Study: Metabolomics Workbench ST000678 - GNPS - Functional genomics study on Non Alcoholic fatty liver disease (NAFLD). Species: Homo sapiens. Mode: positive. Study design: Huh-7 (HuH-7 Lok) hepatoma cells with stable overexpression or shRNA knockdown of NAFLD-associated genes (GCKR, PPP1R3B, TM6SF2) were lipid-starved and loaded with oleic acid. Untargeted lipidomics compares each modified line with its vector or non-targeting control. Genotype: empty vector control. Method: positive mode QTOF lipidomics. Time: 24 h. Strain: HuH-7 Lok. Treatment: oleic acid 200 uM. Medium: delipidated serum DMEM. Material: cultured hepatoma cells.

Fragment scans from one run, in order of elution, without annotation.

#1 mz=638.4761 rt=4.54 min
301.1403/67
360.3215/4
377.0923/3
582.1168/2
582.2391/2
621.3074/100
638.4766/16

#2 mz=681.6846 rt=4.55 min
184.0747/8
185.0778/3
343.3513/3
344.3498/100
552.3295/4
621.3176/25
664.4280/3
664.4630/9
681.6796/47

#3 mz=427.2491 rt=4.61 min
88.1129/8
105.0305/2
107.0887/1
111.0403/1
164.9850/8
178.9650/1
179.0009/22
185.1148/2
219.0382/1
229.2056/2
247.0610/11
261.0792/6
265.0796/1
279.1621/1
329.1385/2
344.9920/2
383.1766/4
409.3534/3
409.3734/2
410.3202/2
410.3581/4
427.2500/100

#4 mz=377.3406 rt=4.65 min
71.0882/6
97.1031/4
123.1197/4
135.1148/3
137.0941/4
149.0238/6
217.0511/7
235.2068/6
247.2455/5
256.9659/36
261.0473/13
261.2362/4
265.2601/3
277.2566/3
286.2757/3
289.2542/4
316.8921/3
317.0215/6
319.3214/3
359.3369/18
360.3193/6
377.3380/100

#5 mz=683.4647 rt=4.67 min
455.1276/2
500.4402/5
509.1855/3
510.1919/7
511.1924/11
566.2512/5
567.2534/11
621.3091/3
622.3127/18
623.3184/100
624.4367/9
643.2914/2

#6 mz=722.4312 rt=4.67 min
102.1280/22
184.0720/1
453.1272/1
509.1849/4
565.2495/3
621.3114/46
722.4298/100

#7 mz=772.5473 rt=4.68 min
184.0729/14
589.4843/3
621.3052/1
638.3378/1
713.4792/3
754.5357/19
770.1041/1
772.5491/100

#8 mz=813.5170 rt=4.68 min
184.0677/3
184.0789/4
185.0716/3
193.1231/2
219.1740/10
248.1741/3
377.1767/13
377.2062/2
386.2838/2
387.2739/2
539.2932/11
595.3397/5
595.3627/3
628.5608/5
643.3007/5
757.4369/2
757.4699/2
795.5677/8
796.5165/3
796.5475/4
810.9813/3
813.5187/100

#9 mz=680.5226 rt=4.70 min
59.0633/41
60.0655/4
60.0830/2
184.0729/19
223.0521/2
271.2053/3
279.1151/3
335.1799/4
453.1229/6
509.1844/26
565.2489/20
621.3120/100
622.3190/6
678.2027/4
680.5255/22

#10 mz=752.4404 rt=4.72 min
86.0972/2
130.1033/1
132.1152/3
132.1379/46
184.0732/15
185.0776/3
186.0753/1
478.3370/5
569.4470/2
621.3083/2
693.4445/2
711.2153/2
734.5273/6
735.5372/2
752.4431/100

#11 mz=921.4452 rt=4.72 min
301.1421/15
643.2929/100
921.4423/59

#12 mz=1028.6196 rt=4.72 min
391.2856/2
509.1890/4
565.2501/7
621.3118/100
638.3376/50
1028.6156/27

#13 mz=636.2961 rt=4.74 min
184.0776/100
265.1017/31
341.0946/12
495.4366/69
495.4568/51
619.2969/39
619.4397/5
621.2957/30
621.3099/61
636.3047/58

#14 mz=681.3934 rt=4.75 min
223.0521/3
271.2045/4
279.1158/4
335.1793/7
453.1231/7
509.1866/27
565.2500/27
621.3115/100
622.3152/4

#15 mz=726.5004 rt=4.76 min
125.0013/1
184.0733/16
279.1105/1
355.3312/1
355.3468/1
585.4830/2
585.5139/1
621.3257/1
643.2951/2
644.2994/19
683.2991/1
684.2245/1
685.2015/1
685.2256/4
685.2551/2
709.4812/1
726.5048/100

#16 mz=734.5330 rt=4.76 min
114.0924/2
125.0032/1
184.0736/11
339.2878/1
549.4899/1
575.4987/4
593.5129/9
609.2614/1
609.2753/1
621.3120/24
676.4954/3
716.5143/2
734.5349/100

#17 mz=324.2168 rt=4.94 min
59.0574/3
84.0796/4
86.0939/2
95.0870/3
121.0292/4
139.0125/3
149.0229/100
156.1348/4
181.0522/8
205.0827/32
223.1073/5
223.1526/4
271.1328/6
279.1035/5
279.1536/35
279.1679/39
282.1811/13
282.9808/4
307.1994/12

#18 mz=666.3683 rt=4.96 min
184.0705/4
185.0743/1
186.0781/2
301.1438/1
359.2710/1
453.1335/1
509.1794/6
509.2052/3
565.2378/1
565.2720/4
621.3112/52
649.2167/1
649.4937/1
664.4052/1
666.3693/100

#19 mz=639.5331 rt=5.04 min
223.0521/2
272.2100/3
335.1731/3
453.1227/3
454.1248/3
509.1864/6
510.1846/11
515.4562/2
565.2501/4
566.2546/12
621.3201/3
622.3118/100
639.5358/7

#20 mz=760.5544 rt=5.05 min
184.0727/17
601.5151/13
619.4830/8
619.5263/2
702.5042/100
742.5346/11
760.5551/88

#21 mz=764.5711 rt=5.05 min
184.0740/18
311.2569/86
338.2230/3
339.2896/100
385.2795/2
549.4803/2
573.4782/2
575.4965/10
623.5056/6
677.5643/2
697.5303/3
698.5193/4
705.3998/2
706.5315/6
711.4807/6
729.5059/14
747.5159/53

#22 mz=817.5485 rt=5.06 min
163.1115/6
184.0731/1
219.1740/22
346.1770/2
364.1859/7
470.2264/11
526.2906/14
576.2725/5
632.3252/16
688.3976/55
744.4578/29
800.5197/12
817.5472/100

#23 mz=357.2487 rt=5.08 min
67.0519/1
86.0993/2
88.1122/2
118.9201/5
161.0971/2
162.9461/26
184.0793/6
222.0221/5
236.2392/2
339.3084/3
340.3544/71
340.3817/3
348.2262/4
348.2489/26
357.2541/100

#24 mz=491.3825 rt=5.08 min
59.0628/37
100.1107/2
100.1242/3
101.1115/13
474.3355/26
491.3828/100

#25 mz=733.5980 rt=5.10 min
184.0733/23
675.5453/100
733.5877/19

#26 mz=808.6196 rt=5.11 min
184.0730/8
185.0769/2
337.2859/3
339.2928/5
623.5034/100
625.4998/5
638.4460/3
649.5099/2
649.5328/2
749.5327/5
750.4969/4
750.5284/4
750.5639/23
790.5179/4
790.5624/3

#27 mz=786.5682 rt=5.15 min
184.0732/18
645.5421/3
728.5206/100
768.5560/5
786.5660/85

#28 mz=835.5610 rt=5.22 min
184.0726/6
185.0779/2
219.1749/5
308.1212/3
336.1949/1
364.1846/12
493.4767/1
526.2925/6
575.5038/10
582.3478/7
776.5854/3
777.5787/65
817.5614/2
818.5163/2
835.5558/100

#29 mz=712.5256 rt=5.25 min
146.9832/1
184.0732/14
313.2721/1
341.2962/1
507.4469/1
523.4740/15
529.4194/2
540.4457/1
570.4525/1
571.4662/2
653.4200/2
653.4731/1
653.4962/1
659.5433/1
664.4721/1
677.5397/1
695.4827/2
695.5497/1
701.5607/8
704.5256/1
710.2483/1
712.5223/100

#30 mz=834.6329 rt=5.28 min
184.0733/11
219.1729/3
363.1730/3
492.4694/3
522.3583/2
543.2963/3
648.3150/2
649.3344/3
649.5168/59
675.4727/2
705.3784/4
716.5132/2
752.5147/3
761.4658/3
761.4875/2
771.5246/4
776.5818/100
798.4844/2
816.5389/2
817.5161/6
817.5504/3
834.6336/26

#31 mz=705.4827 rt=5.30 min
86.0972/2
124.9996/6
184.0724/100
185.0754/38
703.2673/9

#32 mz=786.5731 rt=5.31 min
184.0725/17
601.5073/4
627.5367/6
645.5407/22
728.5201/100
768.5526/3
786.5668/84

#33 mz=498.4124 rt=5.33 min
109.1020/4
137.0939/5
165.0897/76
193.0845/24
211.0948/27
372.9594/7
438.3194/6
438.3489/5
463.3777/100
481.3819/3
498.4156/55

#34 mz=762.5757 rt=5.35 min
184.0736/15
621.5439/3
704.5237/100
762.5721/29

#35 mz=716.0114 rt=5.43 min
125.0006/3
184.0720/100
450.2928/4
476.3133/7
506.4970/4
521.4467/3
521.4756/3
543.4429/4
544.4366/4
656.4330/3
668.4287/2
668.4523/3
686.4865/2
697.5488/4
704.5208/32
705.5317/28
714.2321/5
716.0137/97

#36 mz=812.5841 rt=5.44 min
184.0711/17
623.5014/5
625.5165/4
626.5225/6
627.5220/33
754.5358/100

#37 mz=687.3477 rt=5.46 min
184.0734/2
545.4530/11
546.4589/100

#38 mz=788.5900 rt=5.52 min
184.0729/14
730.5386/100
788.5902/23

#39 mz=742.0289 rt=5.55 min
146.9814/3
184.0727/55
185.0750/2
476.3204/6
547.4690/4
569.4595/15
570.4531/7
693.4490/15
694.4382/7
694.4654/4
730.5346/100
731.5394/88
742.0334/23

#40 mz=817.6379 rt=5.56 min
184.0727/13
219.1739/12
308.1230/4
337.2765/3
338.2784/3
339.2885/41
340.2918/33
363.2889/34
364.1891/2
364.2940/33
365.3019/5
366.3066/3
392.3267/2
526.2849/2
628.5405/6
688.3961/3
730.5366/100
744.4639/10
782.5427/9
799.5591/2
800.5536/35

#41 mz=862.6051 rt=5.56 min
184.0724/10
538.5164/2
602.5225/6
677.5382/3
731.5378/2
804.5515/100
862.5993/27

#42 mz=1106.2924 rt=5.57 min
184.0729/11
569.4540/8
693.4443/8
718.5310/5
727.5316/2
730.5356/84
731.5410/6
752.5184/100
753.4930/3
753.5294/4
1106.2881/50

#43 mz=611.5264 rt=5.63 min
311.2506/40
311.2742/6
327.0827/34
329.2729/29
339.2918/50
355.0579/10
383.1298/7
387.1072/36
439.2041/36
443.1699/66
495.2490/12
495.2672/38
499.2361/100
499.2707/8
551.2798/9
551.3215/87
551.3409/55
555.2913/66
555.3258/32
575.5100/85
593.5081/37
593.5323/22

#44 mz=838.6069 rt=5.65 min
184.0717/10
653.5419/5
697.4987/2
780.5502/100
838.5956/30

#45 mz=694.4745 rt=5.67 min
125.0000/2
184.0727/100
185.0766/40
186.0773/32
187.0797/6
308.1981/12
387.2898/34
510.3001/3
553.4668/6
579.5349/7
692.3715/6
694.4805/57

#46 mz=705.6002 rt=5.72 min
125.0002/3
184.0734/100
185.0764/37
186.0779/16
687.5704/6
703.3247/2

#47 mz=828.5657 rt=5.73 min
184.0726/100
327.2881/5
339.2900/71
375.2869/37
504.3506/4
522.3496/16
547.4787/6
574.2676/5
769.4727/5
770.5634/44
775.5477/6
793.5308/8
810.6011/55
811.5479/23
825.9705/5

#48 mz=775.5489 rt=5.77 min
184.0732/5
339.2899/100
590.5149/10
603.5324/2
757.5371/6
775.5573/69

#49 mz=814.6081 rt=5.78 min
184.0723/13
629.5397/5
673.5060/4
756.5523/100
814.6061/30

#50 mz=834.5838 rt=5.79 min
184.0722/14
563.3656/2
576.3733/1
632.4322/1
646.4297/1
647.4440/2
647.4780/1
649.5176/36
675.4672/1
676.4436/2
676.4606/1
676.4711/2
693.4550/1
703.5641/4
703.6111/1
719.5536/2
788.5829/2
834.5793/100

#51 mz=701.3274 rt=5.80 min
184.0722/21
285.2392/3
299.2566/4
300.2676/3
539.5299/4
559.4679/10
559.4952/7
560.4757/100
560.5146/4
560.5402/2

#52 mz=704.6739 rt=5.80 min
86.0980/4
125.0000/10
166.0627/2
184.0730/100
184.8559/3
184.9627/6
185.0754/43
686.5677/21
702.3322/8

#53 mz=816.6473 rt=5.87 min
184.0731/12
185.0761/2
313.2766/2
339.2890/5
341.3017/2
361.2743/1
363.2918/3
522.3459/1
621.4763/1
627.5344/9
629.5435/1
631.5369/1
631.5682/1
647.4966/1
675.5204/1
757.5574/4
758.5594/33
763.5095/1
798.5670/1
798.6329/1
799.5438/4
816.6400/100

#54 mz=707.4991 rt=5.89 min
86.0980/4
125.0000/9
184.0728/100
185.0755/47
497.3406/2
705.2847/11

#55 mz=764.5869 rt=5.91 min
184.0737/16
579.5248/6
623.5027/19
706.5392/100
764.5804/34

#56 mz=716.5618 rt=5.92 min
184.0732/15
252.2661/2
264.2684/14
282.2765/2
506.4920/3
518.4936/17
520.5061/2
536.5039/18
547.4640/1
554.5223/2
573.4898/4
574.4925/6
575.4955/40
698.5543/51
716.5551/100

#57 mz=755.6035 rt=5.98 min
146.9814/11
184.0734/32
549.4894/4
550.4901/19
571.4722/10
572.4713/70
695.4623/11
696.4641/100

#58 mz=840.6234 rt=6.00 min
184.0733/11
651.5404/2
654.5475/2
655.5463/5
757.5505/2
782.5662/100
840.6202/21

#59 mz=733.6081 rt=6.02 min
86.0976/4
124.9997/10
184.0724/100
184.9615/3
185.0749/45
496.3364/2
497.3421/3
550.4893/3
731.2173/13

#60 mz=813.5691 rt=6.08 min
341.3048/5
342.3083/5
627.5317/12
628.5378/100
